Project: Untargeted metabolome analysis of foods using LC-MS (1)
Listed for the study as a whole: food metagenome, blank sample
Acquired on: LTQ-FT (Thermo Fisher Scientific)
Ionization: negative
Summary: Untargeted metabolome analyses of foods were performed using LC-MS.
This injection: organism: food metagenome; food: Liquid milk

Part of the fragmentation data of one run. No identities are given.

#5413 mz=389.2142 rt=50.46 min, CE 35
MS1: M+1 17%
371.2752 / 9999
368.9956 / 403
354.1511 / 331
353.1837 / 1136
345.1541 / 396
343.1859 / 1481
331.1348 / 406
329.1349 / 997
319.1959 / 317
293.1485 / 787
157.0463 / 673
139.0205 / 356
128.9192 / 816
112.8657 / 868

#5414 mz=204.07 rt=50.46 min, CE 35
160.0642 / 9999
130.0702 / 287
116.9948 / 887

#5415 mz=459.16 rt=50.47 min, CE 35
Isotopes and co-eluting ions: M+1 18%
449.3436 / 274
441.2677 / 9999
423.3781 / 423
415.3653 / 371
413.1591 / 1095
395.1120 / 280
388.1645 / 253
339.2607 / 1976
315.0447 / 285
311.0464 / 525
297.2674 / 2478
279.2371 / 1738
241.0610 / 3918
152.9651 / 1344

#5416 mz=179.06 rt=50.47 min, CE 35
163.8207 / 530
160.9729 / 3728
148.9408 / 625
142.9606 / 2568
134.9982 / 9999
134.0966 / 863
131.0312 / 730
118.8640 / 1691
112.9104 / 1133
108.9274 / 577
100.9209 / 267
97.0694 / 2187
95.0230 / 800
89.0910 / 2331

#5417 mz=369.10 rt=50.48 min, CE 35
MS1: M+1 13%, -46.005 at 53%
351.1166 / 417
333.0719 / 316
331.2303 / 267
323.1575 / 9999

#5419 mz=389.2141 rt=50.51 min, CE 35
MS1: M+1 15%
372.0934 / 482
371.3796 / 9999
361.3795 / 588
357.1209 / 462
353.3242 / 890
351.1284 / 594
345.1124 / 511
343.0286 / 4228
331.1877 / 837
329.2912 / 777
321.1477 / 431
293.0385 / 1098
283.1093 / 422
113.1359 / 580

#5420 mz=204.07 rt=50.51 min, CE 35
159.9945 / 9999
132.0514 / 206
129.9721 / 260
116.9849 / 743

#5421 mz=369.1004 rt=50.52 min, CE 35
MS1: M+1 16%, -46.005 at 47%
351.2355 / 925
333.1513 / 207
325.1498 / 322
323.2137 / 9999

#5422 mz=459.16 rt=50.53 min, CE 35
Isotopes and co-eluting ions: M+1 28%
441.3039 / 9999
436.7550 / 412
422.8112 / 815
415.2430 / 358
414.4636 / 365
380.9815 / 342
370.8390 / 378
363.2620 / 605
327.3704 / 627
297.2170 / 1196
283.2570 / 333
279.0677 / 5873
241.0572 / 6591
152.9422 / 1334

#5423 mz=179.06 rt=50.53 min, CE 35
160.9888 / 9936
150.9895 / 461
143.0450 / 9999
136.8871 / 1601
134.9785 / 7778
122.9892 / 986
118.9412 / 5683
113.0840 / 1105
98.9880 / 391
96.8650 / 1020
88.9933 / 4975
80.9938 / 460
58.9224 / 407

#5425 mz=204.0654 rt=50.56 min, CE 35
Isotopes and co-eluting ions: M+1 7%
159.9915 / 9999
131.8722 / 332
116.9934 / 907

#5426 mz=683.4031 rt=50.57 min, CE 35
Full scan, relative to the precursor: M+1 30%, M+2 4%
659.8667 / 417
651.1056 / 263
569.6435 / 425
566.5380 / 763
522.4399 / 253
470.4011 / 630
439.3603 / 9999
395.4539 / 1185
357.3436 / 1996
340.4182 / 244
339.2336 / 1204
247.9351 / 434
243.1945 / 2023
229.1230 / 292
